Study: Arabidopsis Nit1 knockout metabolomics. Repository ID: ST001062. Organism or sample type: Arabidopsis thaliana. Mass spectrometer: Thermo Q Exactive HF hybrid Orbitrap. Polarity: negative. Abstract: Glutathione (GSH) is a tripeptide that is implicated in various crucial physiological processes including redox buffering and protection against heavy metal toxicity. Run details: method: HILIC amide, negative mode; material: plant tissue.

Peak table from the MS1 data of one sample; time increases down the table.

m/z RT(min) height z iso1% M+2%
336.859 0.02 1.4e6 - - -
180.899 0.02 7.1e5 - - -
188.933 0.02 5.4e5 - - -
170.870 0.02 4.4e5 - - -
126.880 0.02 2.7e5 - - -
191.932 0.02 2.3e5 - - -
307.856 0.02 2.1e5 - - -
240.911 0.03 4.9e5 - - -
172.867 0.03 2.7e5 - - -
141.867 0.11 4.1e5 - - -
101.023 0.11 2.1e5 - - -
102.948 0.16 4.1e5 - - -
116.927 0.19 2.5e5 - - -
119.946 0.20 4.3e5 - - -
133.013 0.23 2.1e5 - - -
92.927 0.27 2.3e5 - - -
101.023 0.28 2.6e5 - - -
92.927 0.33 2.8e5 - - -
146.965 0.34 9.7e5 - - -
101.023 0.34 2.5e5 - - -
128.958 0.34 2.2e5 - - -
164.835 0.35 5.3e5 - - -
92.927 0.36 2.9e5 - - -
89.023 0.36 2.5e5 - - -
128.958 0.37 2.1e5 - - -
115.920 0.38 2.8e5 - - -
133.013 0.38 2.5e5 - - -
146.938 0.42 6.4e5 - - -
115.920 0.42 3.3e5 - - -
146.938 0.47 5.9e5 - - -
115.920 0.52 6.3e5 - - -
144.922 0.52 6.1e5 - - -
92.927 0.52 3.0e5 - - -
128.034 0.53 2.1e6 - - -
255.822 0.53 1.2e6 - - -
146.965 0.53 1.1e6 - - -
164.835 0.53 3.6e5 - - -
133.013 0.53 2.5e5 - - -
89.023 0.53 2.4e5 - - -
115.920 0.57 7.8e5 - - -
101.933 0.57 3.0e5 - - -
146.965 0.59 1.0e6 - - -
115.920 0.62 7.9e5 - - -
162.838 0.63 9.5e5 - - -
128.958 0.65 2.4e5 - - -
115.920 0.67 8.7e5 - - -
94.924 0.67 2.1e5 - - -
133.013 0.70 2.5e5 - - -
144.922 0.73 8.6e5 - - -
237.017 0.73 3.0e5 - - -
146.965 0.73 1.2e6 - - -
116.927 0.73 1.1e6 - - -
165.020 0.73 5.5e5 1 11 -
146.938 0.73 4.6e5 - - -
92.927 0.73 3.3e5 - - -
144.964 0.73 2.9e5 - - -
169.833 0.73 2.4e5 - - -
128.958 0.73 2.3e5 - - -
219.042 0.73 2.3e5 - - -
141.020 0.74 1.7e6 1 8 -
239.032 0.74 2.8e5 1 10 -
169.015 0.74 2.1e5 - - -
118.004 0.75 1.5e6 - - -
132.867 0.75 3.9e5 - - -
101.933 0.75 3.3e5 - - -
167.836 0.75 2.1e5 - - -
100.932 0.76 2.7e6 - - -
160.841 0.76 9.2e5 - - -
119.946 0.76 6.3e5 - - -
162.939 0.76 2.9e5 - - -
94.924 0.76 2.3e5 - - -
89.023 0.76 2.1e5 - - -
116.024 0.77 5.8e5 1 6 -
222.042 0.77 2.6e5 1 16 -
144.019 0.78 4.0e5 - - -
108.985 0.78 2.5e5 - - -
198.905 0.79 2.8e6 - - -
197.807 0.79 2.7e6 1 2 45
215.932 0.79 2.4e6 - - -
195.810 0.79 2.0e6 - - -
200.902 0.79 1.9e6 - - -
217.929 0.79 1.7e6 - - -
271.995 0.79 6.1e5 - - -
273.992 0.79 4.0e5 - - -
153.868 0.79 3.8e5 - - -
117.020 0.79 3.2e5 - - -
202.899 0.79 3.1e5 - - -
82.953 0.79 2.7e5 - - -
102.949 0.79 2.7e5 - - -
121.003 0.79 2.5e5 - - -
134.894 0.79 2.3e5 - - -
155.865 0.79 2.2e5 - - -
219.926 0.79 2.2e5 - - -
222.884 0.80 1.4e6 - - -
247.957 0.80 6.5e5 - - -
198.874 0.80 4.9e5 - - -
201.802 0.80 2.9e5 - - -
100.927 0.80 2.8e5 - - -
148.952 0.80 2.7e5 - - -
224.881 0.80 2.1e5 - - -
220.887 0.81 2.1e6 - - -
236.861 0.81 9.3e5 - - -
238.858 0.81 6.5e5 - - -
118.015 0.81 4.5e5 - - -
489.278 0.81 2.1e5 - - -
91.002 0.81 1.8e6 - - -
132.019 0.81 1.8e6 1 7 -
163.947 0.82 1.2e6 - - -
112.998 0.82 5.0e5 - - -
183.926 0.82 4.9e5 - - -
94.003 0.83 1.3e6 - - -
111.985 0.83 2.8e5 - - -
128.964 0.84 6.0e5 - - -
146.965 0.84 7.0e5 - - -
215.019 0.84 5.3e5 1 8 -
168.020 0.84 3.8e5 - - -
85.998 0.84 3.4e5 - - -
101.933 0.84 3.3e5 - - -
274.955 0.84 2.4e5 - - -
146.035 0.84 2.4e5 - - -
100.950 0.85 2.1e5 - - -
115.920 0.86 7.3e5 - - -
61.987 0.87 3.7e6 - - -
94.004 0.88 2.6e5 - - -
250.936 0.88 2.3e5 - - -
239.060 0.89 8.7e5 - - -
116.927 0.90 8.3e5 - - -
144.922 0.90 8.1e5 - - -
89.023 0.90 2.3e5 - - -
165.040 0.91 8.7e5 1 4 -
146.965 0.91 8.7e5 - - -
119.946 0.91 5.2e5 - - -
109.998 0.91 2.6e5 - - -
153.936 0.91 2.3e5 - - -
65.013 0.92 1.5e6 1 7 -
272.005 0.92 3.2e5 - - -
458.103 0.93 6.5e5 1 25 -
313.079 0.93 6.2e5 1 23 13
473.283 0.93 2.3e5 1 31 -
116.024 0.94 1.2e6 1 9 -
156.056 0.94 2.7e5 - - -
147.030 0.94 2.5e5 - - -
115.029 0.94 2.3e5 - - -
117.045 0.94 2.1e5 - - -
130.040 0.94 2.2e6 1 6 -
118.040 0.94 1.0e6 1 6 -
144.056 0.94 6.3e5 - - -
142.040 0.94 4.9e5 - - -
140.024 0.94 3.3e5 - - -
164.046 0.95 2.1e6 1 7 -
239.060 0.95 1.9e6 - - -
160.841 0.95 8.5e5 - - -
162.838 0.95 8.5e5 1 3 30
223.028 0.95 4.2e5 - - -
134.864 0.95 4.1e5 - - -
130.998 0.95 3.9e5 - - -
239.129 0.95 2.7e5 - - -
240.058 0.95 2.2e5 - - -
100.932 0.96 2.7e6 - - -
121.040 0.96 2.3e6 1 5 -
107.024 0.96 1.5e6 1 5 -
257.819 0.96 1.2e6 - - -
255.822 0.96 1.2e6 - - -
116.927 0.96 8.8e5 - - -
155.061 0.96 7.3e5 1 10 -
132.867 0.96 6.9e5 - - -
259.816 0.96 3.9e5 - - -
101.933 0.96 3.1e5 - - -
92.927 0.96 2.7e5 - - -
226.996 0.96 2.6e5 - - -
126.904 0.96 2.2e5 - - -
252.124 0.97 5.0e5 1 13 -
134.894 0.97 3.5e5 - - -
144.922 0.98 7.8e5 - - -
339.200 0.98 4.9e5 1 20 -
132.056 0.98 3.6e5 - - -
421.227 0.98 3.0e5 - - -
393.278 0.98 2.6e5 1 21 -
183.102 0.98 2.4e5 - - -
128.958 0.98 2.3e5 - - -
169.040 0.98 1.3e6 1 9 -
159.055 0.98 3.3e5 - - -
66.008 0.99 1.9e6 - - -
120.056 0.99 4.1e5 - - -
185.017 0.99 4.0e5 - - -
321.211 0.99 3.4e5 - - -
157.051 0.99 2.1e5 - - -
362.097 0.99 2.1e5 - - -
152.028 1.00 1.6e6 1 6 5
116.024 1.00 6.1e5 1 7 -
107.024 1.00 5.7e5 - - -
267.124 1.00 5.4e5 1 15 -
307.195 1.00 3.9e5 1 17 -
115.003 1.00 3.6e5 - - -
211.097 1.00 3.0e5 - - -
159.067 1.00 2.1e5 - - -
162.041 1.01 1.6e6 - - -
134.035 1.01 1.0e6 1 8 -
239.092 1.01 7.8e5 1 12 -
195.102 1.01 6.0e5 - - -
148.051 1.01 4.8e5 1 5 -
161.046 1.01 2.6e5 - - -
146.035 1.01 2.4e5 - - -
293.179 1.02 1.8e6 1 16 4
151.112 1.02 4.9e5 - - -
337.206 1.02 3.6e5 - - -
181.050 1.02 2.3e6 1 8 -
92.024 1.02 5.9e5 - - -
135.019 1.02 4.9e5 - - -
268.943 1.02 3.1e5 - - -
285.933 1.02 2.9e5 - - -
226.108 1.02 2.8e5 - - -
122.035 1.03 2.2e6 1 5 -
95.024 1.03 2.2e6 1 4 -
109.040 1.03 2.0e6 1 6 -
184.051 1.03 1.5e6 1 12 -
138.019 1.03 6.5e5 - - -
108.019 1.03 4.9e5 - - -
279.164 1.03 4.2e5 - - -
206.996 1.03 3.9e5 - - -
120.019 1.03 2.9e5 - - -
134.894 1.03 2.7e5 - - -
80.024 1.03 2.6e5 - - -
81.008 1.03 2.5e5 - - -
106.040 1.04 1.3e6 1 5 -
428.092 1.04 1.2e6 1 22 -
98.024 1.04 8.8e5 1 3 -
220.814 1.04 4.3e5 - - -
218.817 1.04 4.0e5 - - -
69.008 1.04 2.8e5 - - -
157.040 1.04 2.5e5 - - -
156.031 1.04 2.3e5 - - -
84.985 1.05 1.0e6 - - -
264.830 1.05 1.0e6 - - -
309.174 1.05 8.6e5 1 12 -
221.045 1.05 4.7e5 - - -
266.827 1.05 4.1e5 - - -
248.859 1.05 2.3e5 - - -
285.841 1.05 6.9e5 - - -
119.024 1.05 2.5e5 - - -
121.028 1.06 1.7e6 1 6 -
224.093 1.06 7.3e5 1 15 -
200.881 1.06 5.4e5 - - -
227.865 1.06 4.4e5 - - -
381.232 1.06 2.6e5 - - -
228.864 1.06 2.5e5 - - -
197.886 1.06 2.3e5 - - -
138.940 1.07 1.4e6 1 2 10
158.924 1.07 1.3e6 - - -
158.900 1.07 8.5e5 1 6 5
154.914 1.07 4.7e5 - - -
142.952 1.07 4.0e5 - - -
244.909 1.07 2.4e5 - - -
230.859 1.07 2.1e5 - - -
178.880 1.08 2.7e6 1 2 40
311.169 1.08 7.0e5 - - -
162.982 1.08 4.3e5 - - -
118.991 1.08 4.0e5 - - -
169.013 1.08 4.0e5 - - -
201.876 1.08 3.7e5 1 13 -
191.019 1.08 3.5e5 1 3 -
485.124 1.08 2.2e5 - - -
191.049 1.09 1.3e6 - - -
353.201 1.09 5.3e5 - - -
147.048 1.09 4.7e5 - - -
264.830 1.09 2.2e6 - - -
266.827 1.09 9.3e5 - - -
231.051 1.09 8.0e5 1 11 -
440.066 1.09 5.4e5 - - -
184.051 1.09 4.5e5 - - -
208.851 1.09 3.6e5 - - -
235.055 1.09 3.4e5 1 11 -
241.861 1.09 2.1e5 - - -
339.266 1.10 2.7e6 1 20 3
107.024 1.10 1.7e6 - - -
206.854 1.10 1.1e6 - - -
241.823 1.10 1.0e6 - - -
243.820 1.10 7.4e5 - - -
402.261 1.10 4.5e5 1 24 -
129.018 1.10 3.9e5 - - -
301.835 1.10 3.6e5 - - -
200.020 1.10 2.7e5 - - -
299.035 1.10 2.5e5 - - -
185.845 1.11 4.5e5 - - -
218.817 1.11 4.4e5 - - -
220.814 1.11 4.0e5 - - -
176.874 1.11 2.9e5 - - -
375.242 1.11 2.8e5 - - -
160.904 1.11 2.3e5 - - -
101.023 1.12 3.0e6 1 4 -
98.024 1.12 9.7e5 1 4 -
411.057 1.12 8.5e5 1 18 -
183.848 1.12 7.0e5 - - -
278.829 1.12 5.2e5 - - -
280.826 1.12 3.8e5 - - -
152.017 1.12 2.9e5 - - -
255.054 1.12 2.6e5 - - -
213.015 1.12 2.1e5 - - -
265.083 1.12 2.1e5 - - -
255.822 1.13 5.8e5 - - -
106.040 1.13 4.3e5 - - -
120.056 1.13 3.6e5 - - -
119.946 1.13 3.0e5 - - -
397.227 1.13 2.7e5 - - -
257.819 1.14 5.8e5 - - -
92.024 1.14 2.6e5 - - -
84.008 1.14 2.0e6 - - -
112.987 1.14 8.3e5 - - -
311.169 1.14 8.1e5 - - -
155.873 1.14 2.9e5 - - -
108.044 1.14 2.2e5 - - -
133.065 1.14 2.1e5 - - -
241.012 1.15 6.8e5 1 6 33
146.996 1.15 6.7e5 - - -
112.984 1.15 5.0e5 - - -
221.082 1.15 3.2e5 - - -
174.015 1.15 2.6e5 - - -
164.899 1.16 3.6e6 - - -
103.002 1.16 2.5e6 1 3 -
259.003 1.16 2.3e6 1 8 5
277.145 1.16 1.0e6 1 16 -
363.931 1.16 1.0e6 - - -
89.023 1.16 8.3e5 - - -
154.998 1.16 7.6e5 - - -
365.927 1.16 6.3e5 - - -
166.896 1.16 5.7e5 - - -
175.024 1.16 4.2e5 - - -
205.035 1.16 3.7e5 - - -
251.041 1.16 3.0e5 - - -
111.008 1.16 2.7e5 - - -
182.009 1.16 2.5e5 - - -
444.070 1.16 2.3e5 - - -
99.008 1.17 2.2e6 1 4 -
145.013 1.17 1.7e6 1 7 -
347.026 1.17 1.0e6 - - -
149.968 1.17 3.6e5 - - -
88.987 1.17 3.1e5 - - -
219.014 1.17 2.8e5 - - -
185.081 1.17 2.5e5 - - -
297.153 1.17 2.5e5 - - -
71.013 1.17 2.4e5 - - -
362.859 1.17 2.1e5 - - -
197.807 1.17 1.9e6 - - -
195.810 1.17 1.4e6 - - -
576.129 1.17 9.5e5 1 26 29
199.804 1.17 9.0e5 1 2 20
101.023 1.17 8.7e5 - - -
586.158 1.17 6.8e5 1 32 -
540.152 1.17 6.4e5 1 33 -
603.148 1.17 4.0e5 1 28 -
177.991 1.18 6.6e5 - - -
540.228 1.18 3.5e5 1 28 -
129.055 1.18 2.5e5 - - -
108.019 1.19 1.1e6 - - -
208.969 1.19 3.7e5 - - -
419.067 1.19 3.4e5 - - -
343.213 1.19 2.6e5 - - -
411.057 1.20 2.0e6 1 20 4
208.850 1.20 9.4e5 - - -
162.838 1.20 7.6e5 - - -
160.841 1.20 7.4e5 - - -
206.852 1.20 7.3e5 - - -
257.819 1.20 7.0e5 - - -
187.860 1.20 5.0e5 - - -
189.857 1.20 3.1e5 - - -
259.816 1.20 2.5e5 - - -
370.070 1.21 2.1e6 1 16 31
167.034 1.21 1.9e6 1 7 -
397.089 1.21 1.2e6 1 19 -
255.822 1.21 7.1e5 - - -
151.039 1.21 6.0e5 - - -
239.129 1.21 3.5e5 - - -
173.118 1.21 3.2e5 - - -
183.848 1.21 3.1e5 - - -
112.039 1.21 2.3e5 - - -
334.094 1.21 1.9e6 1 18 -
270.208 1.21 1.1e6 - - -
380.099 1.21 6.0e5 1 18 -
274.072 1.21 5.0e5 - - -
101.933 1.21 3.7e5 - - -
241.074 1.21 3.3e5 - - -
242.082 1.21 3.2e5 - - -
243.160 1.21 2.6e5 - - -
660.286 1.21 2.1e5 - - -
299.875 1.22 2.4e6 - - -
327.933 1.22 2.2e6 1 8 -
245.804 1.22 3.0e5 - - -
161.045 1.22 2.5e5 - - -
316.739 1.23 1.9e6 - - -
344.713 1.23 1.2e6 - - -
226.830 1.23 9.7e5 - - -
380.714 1.23 9.0e5 - - -
318.737 1.23 7.7e5 - - -
252.778 1.23 7.5e5 - - -
253.810 1.23 4.3e5 - - -
379.683 1.23 4.3e5 - - -
254.775 1.23 4.0e5 - - -
119.906 1.23 3.2e5 - - -
347.758 1.23 3.0e5 - - -
381.680 1.23 2.8e5 - - -
